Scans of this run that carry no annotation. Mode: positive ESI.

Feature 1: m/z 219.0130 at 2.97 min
71.9387/62 | 95.9734/647 | 96.9618/1000 | 96.9753/188 | 97.9594/94 | 111.9699/82 | 128.9540/95 | 135.9273/96 | 136.0843/62 | 136.9252/147 | 136.9704/130 | 137.0347/62 | 137.9872/504 | 139.9242/90 | 140.9620/149 | 141.0102/268 | 159.0138/123 | 170.0293/58 | 177.0275/62 | 177.0502/59 | 177.0869/147 | 178.9414/71 | 179.0031/66 | 201.0356/297 | 201.0492/502 | 202.0476/64 | 204.0785/103 | 207.0285/67

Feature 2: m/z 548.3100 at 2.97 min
212.0644/310 | 244.8934/415 | 246.0376/292 | 276.2741/369 | 289.8023/332 | 308.0268/485 | 326.1002/371 | 331.0877/323 | 353.7744/782 | 354.9972/336 | 362.8682/292 | 364.8977/288 | 381.3122/380 | 381.8255/511 | 385.9689/314 | 387.8940/463 | 407.3141/498 | 420.1130/284 | 427.0858/594 | 433.2040/327 | 433.7443/694 | 435.7738/406 | 439.2575/476 | 451.7623/358 | 466.8072/533 | 467.9853/319 | 492.2136/463 | 508.1834/1000

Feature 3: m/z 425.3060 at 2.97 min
209.8626/205 | 246.8591/203 | 274.8044/408 | 293.0224/219 | 295.0288/295 | 305.0531/234 | 307.8694/238 | 315.1185/203 | 320.3506/286 | 321.0256/217 | 334.0225/236 | 335.7462/219 | 336.9504/341 | 338.9238/279 | 338.9421/206 | 346.1751/284 | 349.9524/213 | 349.9672/202 | 352.9817/1000 | 353.9762/421 | 354.9605/452 | 367.9857/258 | 369.0089/224 | 370.9944/678 | 385.1098/298 | 385.9926/218 | 386.0164/546 | 408.1700/219

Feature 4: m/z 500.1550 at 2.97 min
160.0761/375 | 163.0384/422 | 218.9425/556 | 264.0814/353 | 323.0205/383 | 334.1472/335 | 334.1702/339 | 335.1591/506 | 348.9724/460 | 349.1267/383 | 352.8566/337 | 354.0128/333 | 359.0413/337 | 368.1391/962 | 371.0415/441 | 375.9760/349 | 383.2008/345 | 390.0553/345 | 391.0239/402 | 400.0299/333 | 408.0954/353 | 419.0379/329 | 426.9799/724 | 436.4769/330 | 443.1587/410 | 461.1758/1000 | 461.1905/332 | 486.1765/358

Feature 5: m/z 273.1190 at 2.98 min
96.9384/277 | 128.8743/345 | 137.9620/548 | 141.9589/251 | 172.8615/1000 | 173.8666/796 | 185.9999/268 | 191.9740/283 | 192.9941/259 | 193.9335/304 | 197.9144/463 | 199.0288/256 | 202.9295/293 | 214.9270/699 | 214.9405/354 | 215.9364/292 | 217.0093/286 | 225.8661/410 | 226.8646/622 | 230.1418/298 | 231.0617/256 | 232.9694/319 | 233.0718/295 | 234.1962/268 | 234.9186/733 | 235.0304/505 | 235.1674/451 | 266.8941/256

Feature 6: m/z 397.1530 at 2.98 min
136.1158/425 | 167.9813/462 | 192.0275/457 | 205.9649/409 | 208.9034/645 | 221.9502/538 | 245.0395/436 | 269.9509/817 | 274.0327/419 | 279.3194/532 | 281.0665/976 | 289.7882/452 | 309.0890/452 | 310.0379/414 | 310.9525/828 | 311.3575/441 | 317.7824/936 | 329.9651/505 | 337.9419/892 | 337.9891/478 | 339.0505/554 | 339.9398/534 | 341.0201/1000 | 353.1382/538 | 355.2065/731 | 355.9584/995 | 357.9651/425 | 379.0190/527

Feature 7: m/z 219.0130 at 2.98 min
77.0421/159 | 95.9738/835 | 96.9609/1000 | 96.9735/128 | 99.9326/133 | 119.0497/148 | 128.9526/213 | 137.9883/622 | 138.9943/137 | 139.9243/129 | 139.9626/210 | 140.9445/114 | 141.0062/495 | 142.0130/167 | 142.0667/248 | 153.9781/132 | 156.9761/201 | 162.9810/154 | 163.0755/120 | 165.0492/127 | 171.0568/129 | 176.9291/181 | 177.1553/366 | 179.0190/107 | 191.0941/105 | 194.1165/111 | 201.0489/622 | 205.1194/148

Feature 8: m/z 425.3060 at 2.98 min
131.9258/326 | 161.1387/329 | 169.9992/478 | 185.0155/386 | 221.0753/379 | 244.0105/375 | 254.0861/315 | 267.1809/433 | 283.9797/439 | 295.1544/411 | 301.2203/283 | 325.9793/567 | 332.0190/326 | 334.0190/503 | 337.1594/283 | 344.9080/453 | 349.0743/297 | 352.9813/1000 | 353.9904/758 | 354.9614/282 | 371.0056/478 | 372.9880/290 | 385.2581/719 | 385.9952/426 | 386.0178/286 | 387.0169/669 | 403.7537/308 | 410.1839/336

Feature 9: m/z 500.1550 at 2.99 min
160.0695/500 | 200.0212/426 | 224.0493/472 | 237.0548/733 | 244.0572/364 | 281.9608/381 | 291.1015/358 | 326.8277/392 | 330.1524/392 | 335.9722/415 | 336.1719/415 | 368.1233/1000 | 372.4610/517 | 376.9641/710 | 387.9387/369 | 390.9295/420 | 393.8162/369 | 394.8181/415 | 398.0227/375 | 429.1394/489 | 430.2793/386 | 447.1798/455 | 458.4684/511 | 460.9683/636 | 461.1113/472 | 467.2473/460 | 467.9935/631 | 487.1952/506

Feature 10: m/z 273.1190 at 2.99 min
110.9760/574 | 113.9579/366 | 128.8602/309 | 129.8783/335 | 131.0482/257 | 135.8655/287 | 137.9618/646 | 149.9733/616 | 150.1022/318 | 166.0494/338 | 172.8610/1000 | 172.9517/303 | 176.0748/278 | 189.9412/601 | 190.8678/263 | 193.9310/508 | 193.9689/312 | 201.1552/245 | 201.9381/248 | 215.0861/420 | 218.0689/272 | 225.8694/907 | 226.8667/266 | 233.0198/356 | 234.9297/588 | 241.1108/314 | 247.0241/269 | 256.1764/393

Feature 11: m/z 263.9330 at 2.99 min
55.0493/490 | 58.9437/435 | 107.9398/1000 | 130.0318/502 | 137.0633/477 | 142.9012/506 | 151.9242/941 | 170.8476/527 | 180.9082/439 | 182.9547/405 | 190.0835/657 | 204.9648/473 | 207.0328/584 | 221.0178/795 | 224.0590/397 | 224.1454/464 | 244.2467/444 | 253.9846/423

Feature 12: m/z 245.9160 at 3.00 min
158.9678/567 | 159.9836/918 | 162.9870/604 | 166.9696/627 | 167.9707/679 | 171.0147/672 | 171.0823/552 | 175.0123/918 | 175.9961/642 | 185.0343/597 | 187.0976/545 | 188.0273/492 | 188.9930/560 | 190.9230/507 | 192.9869/1000 | 201.0445/505 | 202.0577/470 | 206.0446/776 | 206.1976/629 | 206.9420/533 | 207.1242/659 | 207.1572/597 | 208.0043/873 | 214.1690/500 | 220.1261/619 | 221.1883/470 | 229.0602/492 | 234.1093/492

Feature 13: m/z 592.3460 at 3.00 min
133.0859/601 | 194.0815/1000 | 244.0714/357 | 267.1783/319 | 324.9506/399 | 331.4010/302 | 335.1726/320 | 336.4092/361 | 379.7780/378 | 382.8295/382 | 403.9034/458 | 426.7690/298 | 429.9475/357 | 443.9331/311 | 462.2689/424 | 466.7251/815 | 472.6613/445 | 488.3136/302 | 491.5422/307 | 496.7275/290 | 519.2854/584 | 521.0181/538 | 534.8754/399 | 551.4205/386 | 552.2020/332 | 552.5770/307 | 575.3297/471 | 592.3538/674

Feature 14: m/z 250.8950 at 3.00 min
110.1033/344 | 144.9026/164 | 152.8761/205 | 155.0883/219 | 167.9796/173 | 168.9281/160 | 168.9801/189 | 175.9946/260 | 183.9345/372 | 190.9334/552 | 191.0091/153 | 192.9713/341 | 192.9852/430 | 192.9968/303 | 194.9553/147 | 194.9709/808 | 195.1195/253 | 201.0439/1000 | 207.0644/228 | 209.1319/168 | 210.9852/462 | 210.9975/145 | 211.0797/151 | 212.0967/267 | 212.1420/249 | 212.9827/360 | 234.1139/164 | 234.1290/175

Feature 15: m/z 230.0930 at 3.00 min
97.9677/277 | 102.9606/287 | 108.9538/262 | 109.9462/1000 | 113.9396/272 | 126.9089/238 | 141.9599/282 | 148.0912/302 | 148.9915/913 | 150.9747/345 | 155.0793/272 | 160.0372/470 | 166.9164/332 | 171.9818/282 | 173.1321/282 | 183.0745/495 | 185.1350/277 | 187.9651/243 | 189.9360/604 | 190.0098/272 | 190.1019/832 | 191.0855/243 | 193.8723/297 | 201.0495/247 | 203.1015/270 | 211.0041/272 | 215.0768/322 | 217.1567/312

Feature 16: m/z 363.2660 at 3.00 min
96.9332/447 | 137.9656/306 | 144.0143/268 | 155.9886/388 | 157.9009/423 | 202.8968/361 | 205.1966/276 | 205.9546/369 | 224.0863/276 | 224.8834/353 | 249.0670/276 | 265.9838/272 | 272.8846/369 | 277.8633/510 | 279.9776/330 | 281.1127/621 | 281.1631/268 | 282.0537/388 | 283.0616/499 | 283.1469/342 | 283.8306/342 | 284.1027/260 | 285.1059/1000 | 287.0624/400 | 322.0749/617 | 325.1501/373 | 325.9998/318 | 329.9191/423

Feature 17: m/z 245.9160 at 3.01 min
96.0472/457 | 110.9887/463 | 125.0815/453 | 130.9398/441 | 132.9762/435 | 148.0900/537 | 158.9597/497 | 160.9887/524 | 162.9694/424 | 166.9709/412 | 178.9957/435 | 187.0276/475 | 188.0312/509 | 202.0583/446 | 203.9440/407 | 204.0070/514 | 205.9899/486 | 206.0070/700 | 206.0368/621 | 206.1363/486 | 206.9229/404 | 207.0056/520 | 207.0302/816 | 207.1018/725 | 207.1829/429 | 221.0459/541 | 228.1000/525 | 243.2812/1000

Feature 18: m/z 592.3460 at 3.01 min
116.0198/367 | 145.0674/335 | 169.9983/292 | 176.0299/300 | 191.0786/655 | 194.0745/1000 | 214.0116/564 | 287.8192/296 | 334.1570/351 | 339.8407/339 | 363.7360/398 | 369.9535/375 | 405.9545/308 | 418.9328/288 | 423.4380/339 | 450.3534/312 | 458.5146/458 | 462.8201/292 | 488.9713/308 | 491.1864/288 | 511.0496/394 | 511.1309/288 | 515.2732/690 | 518.3828/315 | 532.8311/379 | 534.0769/315 | 547.3356/323 | 554.1656/304

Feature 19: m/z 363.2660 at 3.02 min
151.0168/394 | 168.9515/433 | 183.1231/414 | 208.8464/310 | 209.9209/345 | 211.8411/355 | 223.9498/312 | 223.9624/748 | 241.8710/374 | 242.9134/301 | 252.0850/350 | 260.1493/310 | 260.8738/768 | 261.1091/325 | 267.0945/315 | 281.0836/340 | 281.1153/1000 | 283.1015/443 | 285.1014/827 | 305.9259/448 | 309.2425/350 | 321.0665/335 | 322.0883/675 | 322.9740/335 | 323.1099/374 | 333.2457/350 | 358.2265/389 | 358.9880/301

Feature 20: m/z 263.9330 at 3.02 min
116.9614/380 | 133.9275/306 | 140.9987/487 | 143.9152/384 | 151.9232/620 | 163.0179/332 | 170.8901/380 | 171.0952/302 | 173.0256/328 | 179.9602/398 | 180.8665/302 | 180.9974/443 | 181.9567/373 | 182.0108/317 | 182.9041/321 | 196.9628/354 | 201.9975/292 | 202.8987/590 | 209.0421/398 | 222.0343/624 | 223.0662/359 | 223.9047/1000 | 225.0483/642 | 225.1651/299 | 225.9052/627 | 226.8681/613 | 230.8617/476 | 247.0294/325

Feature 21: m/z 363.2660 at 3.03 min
122.9833/217 | 155.0842/249 | 169.0984/217 | 185.1323/249 | 199.0245/208 | 199.8703/230 | 214.9881/332 | 235.1413/221 | 236.8875/267 | 237.0069/283 | 237.1594/245 | 241.8497/283 | 251.0622/214 | 258.9916/292 | 275.3310/261 | 276.9652/279 | 281.0588/210 | 281.1173/936 | 281.8314/264 | 285.1013/1000 | 285.1714/298 | 321.0284/217 | 321.0498/298 | 321.0857/379 | 323.1194/363 | 323.2000/472 | 326.9637/211 | 363.2680/356

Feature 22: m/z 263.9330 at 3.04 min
118.0291/204 | 136.9705/219 | 151.9208/1000 | 151.9360/226 | 163.1514/226 | 164.9706/270 | 166.0654/310 | 171.0090/226 | 178.9830/288 | 180.8818/330 | 181.0694/274 | 181.1092/332 | 181.8717/212 | 181.9527/219 | 182.9714/420 | 183.9378/278 | 194.9922/212 | 207.0297/407 | 221.9865/270 | 222.1386/212 | 222.9749/281 | 223.0692/471 | 223.1224/663 | 223.1924/300 | 224.0402/387 | 229.1585/475 | 246.1419/318 | 249.1646/329

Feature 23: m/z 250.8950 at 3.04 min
81.0717/370 | 96.9362/472 | 105.0675/246 | 149.9113/1000 | 151.0207/243 | 162.0104/421 | 163.0083/261 | 165.9714/278 | 167.9194/336 | 168.9116/391 | 171.8891/271 | 173.0086/268 | 177.9970/440 | 183.1175/363 | 183.9237/363 | 192.9734/779 | 193.9788/270 | 195.1182/415 | 196.1150/248 | 197.0182/250 | 201.0448/944 | 205.0063/263 | 209.1340/338 | 210.9910/470 | 211.1499/725 | 212.1350/426 | 223.1455/412 | 235.1521/620

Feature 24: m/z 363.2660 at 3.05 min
145.1055/300 | 154.0362/287 | 161.0930/516 | 172.8585/249 | 189.9077/253 | 210.1374/410 | 237.9893/279 | 239.1747/450 | 248.9876/325 | 257.9347/253 | 263.0903/359 | 263.8636/275 | 281.1196/782 | 281.1380/334 | 282.0865/279 | 282.1263/638 | 283.0610/294 | 283.1006/346 | 285.0155/346 | 285.1044/1000 | 306.9482/296 | 308.1120/266 | 322.0143/249 | 323.0143/245 | 323.0435/410 | 323.1577/313 | 326.0389/245 | 363.2626/378

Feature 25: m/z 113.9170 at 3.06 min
69.2485/1000

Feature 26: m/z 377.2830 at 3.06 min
155.0861/282 | 157.1004/283 | 159.1183/237 | 183.1164/110 | 198.1398/100 | 209.1345/134 | 211.1452/101 | 213.1589/181 | 225.1594/164 | 250.1656/156 | 251.1825/1000 | 252.0746/96 | 252.1856/638 | 253.1944/158 | 263.0770/131 | 277.9544/97 | 293.2290/462 | 294.2324/152 | 297.1172/150 | 334.1578/183 | 335.1595/312 | 335.1743/362 | 336.1718/324 | 337.1603/107 | 337.1765/151 | 337.8335/104 | 359.0254/110 | 361.2891/148

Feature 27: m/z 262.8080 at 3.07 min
128.9523/214 | 151.9219/1000 | 151.9354/208 | 152.1510/297 | 156.0246/348 | 158.1099/232 | 159.0184/294 | 163.1436/218 | 165.0613/407 | 169.9255/333 | 178.0470/199 | 180.9488/227 | 180.9957/304 | 204.1558/276 | 205.8990/413 | 207.0321/895 | 208.0306/341 | 219.9943/272 | 221.0458/324 | 221.1722/384 | 223.0305/402 | 223.0629/196 | 223.9053/737 | 224.1174/312 | 224.9874/246 | 245.2368/243 | 259.9106/214 | 261.1280/330

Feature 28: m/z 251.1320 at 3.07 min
95.0838/198 | 121.0985/277 | 124.0645/265 | 155.0824/204 | 167.8666/306 | 167.9174/507 | 169.9144/702 | 170.0921/456 | 176.0007/422 | 182.0992/198 | 184.9869/277 | 190.9307/1000 | 192.9799/852 | 197.1363/198 | 201.0475/517 | 202.0527/394 | 205.0147/219 | 209.0139/302 | 210.1295/216 | 210.1458/402 | 210.9848/371 | 211.0032/433 | 211.0812/295 | 212.1380/300 | 213.0945/312 | 214.0208/289 | 214.2197/577 | 235.1461/455

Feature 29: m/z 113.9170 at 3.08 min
113.1062/162 | 114.0386/609 | 114.0964/1000

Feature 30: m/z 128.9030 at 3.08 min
72.9383/975 | 74.9350/375 | 91.0588/925 | 96.9626/850 | 102.0467/671 | 105.0669/1000 | 115.9602/875 | 127.0602/1000

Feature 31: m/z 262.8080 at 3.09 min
133.9116/577 | 134.9242/329 | 139.9884/309 | 151.9216/1000 | 152.9978/415 | 165.9057/648 | 176.9126/349 | 178.0399/329 | 179.9185/420 | 180.9606/549 | 180.9887/628 | 181.0707/329 | 183.9070/669 | 186.0379/476 | 199.0005/375 | 207.0325/456 | 213.8846/309 | 217.0490/385 | 222.0159/831 | 222.0329/424 | 223.1414/371 | 223.2075/349 | 223.9093/896 | 223.9806/385 | 224.0566/613 | 226.8602/365 | 236.1567/420 | 237.1992/334

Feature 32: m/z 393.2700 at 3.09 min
129.0008/51 | 166.9127/58 | 178.1287/60 | 199.1154/70 | 201.1308/64 | 207.1215/60 | 211.1429/138 | 213.1638/88 | 223.1444/112 | 237.0525/51 | 238.8769/52 | 251.1782/105 | 253.1553/123 | 267.1706/56 | 267.1808/85 | 268.1835/1000 | 269.1855/197 | 270.2012/54 | 292.2142/66 | 309.0617/83 | 311.2419/60 | 311.9030/74 | 335.2640/55 | 335.2784/117 | 351.1068/133 | 361.2953/65 | 375.3007/139 | 377.3205/93

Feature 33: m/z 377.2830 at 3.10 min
141.0679/166 | 155.9886/134 | 157.1008/198 | 183.1142/275 | 197.1349/263 | 198.1333/128 | 211.1486/128 | 223.1417/229 | 225.1623/134 | 226.1727/202 | 237.1683/173 | 249.1669/155 | 250.1723/624 | 251.1768/1000 | 252.0739/150 | 252.1743/192 | 253.1996/210 | 283.2454/133 | 293.2234/375 | 297.1143/126 | 307.2365/289 | 333.1514/128 | 334.1571/130 | 335.1640/696 | 336.1722/484 | 337.1611/157 | 337.1806/254 | 361.2847/150

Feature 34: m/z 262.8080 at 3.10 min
118.0443/438 | 126.0265/285 | 133.9215/323 | 139.9526/328 | 139.9864/314 | 147.0825/319 | 151.0570/366 | 151.9212/1000 | 155.9795/340 | 168.0219/298 | 168.9476/277 | 177.0330/587 | 178.0836/383 | 179.9257/277 | 180.9077/357 | 182.0113/314 | 182.8995/549 | 207.0196/349 | 208.0301/489 | 221.1085/391 | 221.1666/306 | 222.1129/548 | 222.9616/289 | 223.0542/311 | 223.1204/335 | 225.1499/315 | 246.0719/277 | 249.0550/366

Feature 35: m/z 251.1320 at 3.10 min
145.0986/376 | 148.1185/229 | 155.9880/226 | 156.0806/250 | 163.0071/256 | 167.9154/286 | 170.9966/217 | 172.9980/250 | 178.0007/214 | 182.1553/235 | 183.1149/405 | 184.0223/385 | 185.8712/244 | 190.9376/569 | 192.0882/437 | 192.9815/1000 | 194.1028/325 | 195.1150/298 | 196.1191/346 | 197.1284/241 | 201.0462/434 | 210.9915/200 | 212.1423/364 | 223.1529/195 | 229.9999/199 | 234.1163/224 | 235.1549/199 | 236.1569/208

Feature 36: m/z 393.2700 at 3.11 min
71.0900/117 | 145.1001/113 | 162.0803/74 | 173.8740/99 | 174.1036/88 | 193.1031/97 | 195.1207/135 | 199.1507/80 | 200.9801/110 | 207.1162/72 | 215.1452/91 | 220.0610/75 | 227.1358/144 | 251.1784/99 | 253.1612/93 | 268.1808/1000 | 269.1862/510 | 270.1957/98 | 283.2444/77 | 307.2491/102 | 311.1657/204 | 312.8228/110 | 314.6824/85 | 315.2978/94 | 337.2824/117 | 353.1856/73 | 355.0164/85 | 375.3072/82

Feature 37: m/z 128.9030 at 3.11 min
113.9667/1000 | 122.9673/346 | 127.1073/827

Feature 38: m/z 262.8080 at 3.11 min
96.9601/305 | 137.9652/337 | 139.9795/332 | 151.9220/1000 | 151.9292/390 | 152.9646/722 | 153.0038/503 | 165.9001/616 | 168.0278/358 | 169.9342/369 | 182.9744/567 | 183.0157/391 | 183.0609/311 | 185.0157/332 | 189.1081/380 | 205.9039/353 | 206.0898/883 | 208.9815/407 | 219.1158/401 | 221.1208/535 | 221.9797/819 | 223.0304/348 | 223.0629/518 | 223.9099/371 | 224.9542/316 | 225.0703/514 | 225.1516/396 | 247.0894/348

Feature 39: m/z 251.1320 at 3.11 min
95.0861/428 | 134.9862/178 | 142.9146/168 | 155.0952/173 | 158.0948/329 | 160.0402/205 | 167.9184/590 | 168.9265/268 | 169.9852/343 | 171.1189/202 | 171.9035/223 | 181.9463/199 | 183.1103/199 | 188.0932/242 | 190.9329/244 | 191.0033/371 | 192.9810/1000 | 193.0120/199 | 195.1152/340 | 197.1315/212 | 201.0466/757 | 209.9350/191 | 211.9882/167 | 212.1389/412 | 225.1443/165 | 243.1388/295

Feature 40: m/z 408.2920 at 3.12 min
110.0711/187 | 113.9649/217 | 113.9753/211 | 141.9760/440 | 155.9850/456 | 168.0170/277 | 170.0030/462 | 173.0946/223 | 184.0132/464 | 198.0364/268 | 212.0500/707 | 217.1992/198 | 226.0654/238 | 240.0765/443 | 246.9641/235 | 254.0992/286 | 267.0896/216 | 268.1103/332 | 308.1302/207 | 323.0640/210 | 327.1992/332 | 327.2143/271 | 328.2133/315 | 332.0050/190 | 368.2368/1000 | 369.2389/416 | 393.3065/232 | 408.2960/454

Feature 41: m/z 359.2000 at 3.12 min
98.9534/444 | 157.1031/436 | 176.9593/356 | 197.0370/788 | 217.8565/392 | 236.9704/478 | 254.8818/1000 | 258.0215/587 | 258.8134/386 | 259.1378/289 | 262.9966/342 | 270.1135/503 | 270.8391/721 | 271.2137/377 | 276.0706/311 | 277.0872/583 | 279.1067/289 | 280.9305/449 | 281.1175/453 | 286.0271/436 | 287.2369/281 | 289.1836/335 | 300.9171/300 | 317.9793/321 | 319.1953/427 | 319.2424/353 | 341.0167/960 | 343.0212/842

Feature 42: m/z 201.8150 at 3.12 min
79.9492/113 | 80.9453/326 | 91.0531/134 | 97.9646/1000 | 114.9798/128 | 115.9818/259 | 117.9589/119 | 119.0850/158 | 120.9702/164 | 121.9699/637 | 123.0837/180 | 124.9569/170 | 139.9799/250 | 149.0620/107 | 159.9985/292 | 161.0077/116 | 161.9974/122 | 162.0165/97 | 162.0830/113 | 164.0667/177 | 164.1182/122 | 164.9100/174 | 175.0689/253 | 176.1373/158 | 180.0294/161 | 184.1329/308 | 185.1390/335 | 186.0409/161

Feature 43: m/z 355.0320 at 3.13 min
90.9457/159 | 103.0756/335 | 155.9909/174 | 156.9895/148 | 160.8862/157 | 164.8612/221 | 164.8721/150 | 189.0868/194 | 210.8820/435 | 225.0038/135 | 226.8655/140 | 245.1070/179 | 254.8649/1000 | 255.0934/145 | 255.8640/347 | 256.8707/550 | 257.0764/185 | 266.9909/159 | 267.0038/139 | 272.8773/457 | 273.0398/186 | 286.8500/277 | 307.9208/317 | 313.0722/331 | 315.0498/140 | 316.1545/148 | 317.0121/135 | 338.1006/133

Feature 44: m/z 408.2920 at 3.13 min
135.1170/249 | 141.9733/478 | 170.0011/1000 | 198.0330/691 | 215.1415/192 | 224.0477/347 | 226.0639/483 | 240.0797/664 | 254.0982/221 | 258.8119/228 | 267.0973/267 | 281.1272/219 | 283.2020/206 | 310.1564/322 | 322.2763/198 | 327.2109/575 | 328.1718/409 | 339.1854/359 | 345.2194/214 | 348.9860/236 | 350.0101/196 | 351.2188/261 | 367.0002/217 | 368.2259/244 | 368.2453/733 | 381.0149/199 | 393.3275/644 | 393.3413/319

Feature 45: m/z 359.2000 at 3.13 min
145.1031/306 | 159.1151/333 | 224.9139/292 | 236.9747/337 | 239.0774/292 | 252.0606/306 | 259.8782/360 | 261.0246/283 | 261.1854/391 | 264.9148/562 | 271.8239/557 | 272.8755/514 | 275.9644/283 | 278.0203/567 | 278.9517/540 | 279.0003/337 | 279.1054/890 | 280.9395/1000 | 281.1155/935 | 282.1884/297 | 314.2741/369 | 317.0997/297 | 318.8835/414 | 319.2763/409 | 331.1290/346 | 340.2409/580 | 341.0197/425 | 342.0265/477

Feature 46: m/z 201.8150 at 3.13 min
73.0463/216 | 80.9456/299 | 97.9468/329 | 97.9644/584 | 113.9589/259 | 115.9802/316 | 119.0896/190 | 120.9736/234 | 121.9694/823 | 121.9768/230 | 122.9678/253 | 122.9772/530 | 123.0300/368 | 125.0189/264 | 127.0413/290 | 131.9933/489 | 133.0795/195 | 134.9799/528 | 139.9807/1000 | 150.0063/312 | 159.0862/407 | 161.9979/658 | 162.0925/251 | 162.9971/329 | 169.0889/264 | 175.0871/216 | 185.1353/268 | 186.0707/398

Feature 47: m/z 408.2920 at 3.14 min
109.9804/191 | 141.9728/591 | 155.9866/493 | 170.0018/412 | 184.0183/378 | 189.0882/143 | 210.0704/171 | 212.0505/353 | 213.0621/163 | 226.0554/288 | 226.0700/180 | 240.0746/341 | 254.0971/359 | 271.0192/240 | 281.2004/156 | 286.9601/184 | 310.1559/343 | 317.7954/193 | 325.1446/449 | 326.1335/173 | 326.9989/204 | 327.2087/596 | 328.1564/166 | 328.1700/168 | 332.0116/153 | 368.2378/1000 | 369.2475/237 | 377.3237/171

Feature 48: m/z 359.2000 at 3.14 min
157.0953/268 | 218.9599/358 | 220.0586/237 | 225.0919/245 | 233.9629/274 | 236.2641/245 | 239.0694/336 | 245.2033/379 | 248.0817/222 | 256.8973/275 | 261.8775/251 | 261.8938/240 | 264.9166/405 | 275.0837/214 | 276.8729/251 | 278.9867/265 | 279.1168/277 | 280.9395/1000 | 281.1068/382 | 288.1787/262 | 292.0246/316 | 317.0985/226 | 317.2154/259 | 319.0692/240 | 319.2335/359 | 320.0547/564 | 341.0132/428 | 342.9962/318

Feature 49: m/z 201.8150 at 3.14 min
80.9463/1000 | 93.9747/285 | 97.9673/355 | 113.9610/374 | 119.9570/433 | 120.9733/442 | 121.0203/198 | 121.9679/330 | 121.9760/472 | 122.0437/249 | 122.9810/304 | 124.9709/249 | 139.9835/433 | 142.9790/272 | 151.9750/664 | 160.0053/203 | 162.0058/354 | 163.0618/283 | 163.0753/279 | 163.1279/253 | 164.0667/323 | 164.1290/263 | 167.9864/253 | 177.0891/419 | 183.1276/309 | 184.0423/221 | 186.0996/217 | 190.0946/203

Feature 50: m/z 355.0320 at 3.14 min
100.0075/115 | 164.8712/206 | 168.8700/82 | 185.8618/71 | 197.0889/144 | 210.8783/142 | 222.9593/66 | 228.8876/65 | 230.8900/90 | 254.8702/1000 | 255.8683/207 | 256.8695/123 | 258.8627/66 | 267.0051/107 | 267.0167/100 | 268.8357/71 | 268.9931/85 | 272.0082/83 | 273.0788/132 | 273.8910/82 | 275.0678/116 | 286.0314/96 | 312.1077/114 | 313.1730/86 | 315.2293/81 | 316.8985/69 | 337.3002/103 | 341.0127/87

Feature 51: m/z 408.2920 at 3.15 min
113.9783/266 | 141.9664/144 | 155.9883/183 | 170.0013/418 | 173.0990/172 | 184.0187/331 | 198.0272/246 | 198.0382/219 | 240.0821/135 | 263.9540/238 | 268.1077/260 | 289.1519/346 | 297.1537/167 | 298.1664/175 | 300.8127/140 | 308.1362/327 | 310.1592/206 | 324.9839/202 | 325.1470/133 | 327.1414/135 | 327.2081/967 | 328.1767/142 | 328.2211/137 | 329.0526/156 | 332.0060/134 | 345.2204/202 | 368.2376/1000 | 368.2673/139

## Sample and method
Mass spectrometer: Xevo TQ MS
Sample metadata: run type: blank
Dataset: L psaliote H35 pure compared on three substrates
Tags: Hyperparasite fungi
